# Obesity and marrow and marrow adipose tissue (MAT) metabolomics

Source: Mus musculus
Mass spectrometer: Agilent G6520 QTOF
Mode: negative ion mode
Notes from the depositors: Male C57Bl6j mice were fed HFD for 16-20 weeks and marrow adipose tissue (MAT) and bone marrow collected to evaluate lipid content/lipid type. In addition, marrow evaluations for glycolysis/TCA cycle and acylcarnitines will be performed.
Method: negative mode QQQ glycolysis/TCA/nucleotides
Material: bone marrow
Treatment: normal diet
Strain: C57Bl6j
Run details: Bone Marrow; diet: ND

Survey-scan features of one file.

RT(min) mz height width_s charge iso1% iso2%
2.00 629.491 4.2e3 10 - - -
2.00 776.577 4.1e3 13 - - -
2.00 305.250 3.9e3 10 - - -
2.00 679.526 3.9e3 5 - - -
2.00 770.558 3.8e3 13 1 43 40
2.00 656.547 3.8e3 7 - - -
2.00 435.254 3.6e3 12 - - -
2.00 328.229 3.5e3 10 - - -
2.00 277.216 3.3e3 12 - - -
2.00 807.597 3.0e3 9 - - -
2.00 678.552 3.0e3 12 - - -
2.00 746.519 3.0e3 11 - - -
2.00 564.350 2.9e3 13 - - -
2.00 747.515 2.9e3 11 - - -
2.00 824.579 2.8e3 9 1 44 -
2.00 751.500 2.8e3 10 - - -
2.00 755.546 2.8e3 11 - - -
2.00 309.275 2.7e3 11 - - -
2.00 628.499 2.6e3 9 - - -
2.00 848.605 2.5e3 10 - - -
2.00 695.469 2.5e3 8 - - -
2.00 445.369 2.4e3 14 - - -
2.00 686.512 2.4e3 9 - - -
2.00 625.463 2.3e3 11 - - -
2.00 562.522 2.3e3 11 - - -
2.00 719.514 2.3e3 6 - - -
2.00 888.576 2.2e3 10 - - -
2.00 777.566 2.2e3 6 - - -
2.00 307.265 2.2e3 12 - - -
2.00 749.508 2.2e3 9 - - -
2.00 862.563 2.1e3 9 - - -
2.00 775.565 2.1e3 7 - - -
2.00 642.576 2.1e3 8 - - -
2.00 630.504 2.1e3 10 - - -
2.00 599.522 2.1e3 8 - - -
2.00 709.517 2.0e3 8 - - -
2.00 550.504 2.0e3 11 - - -
2.00 594.514 2.0e3 14 - - -
2.00 696.471 2.0e3 10 - - -
2.00 800.578 2.0e3 7 - - -
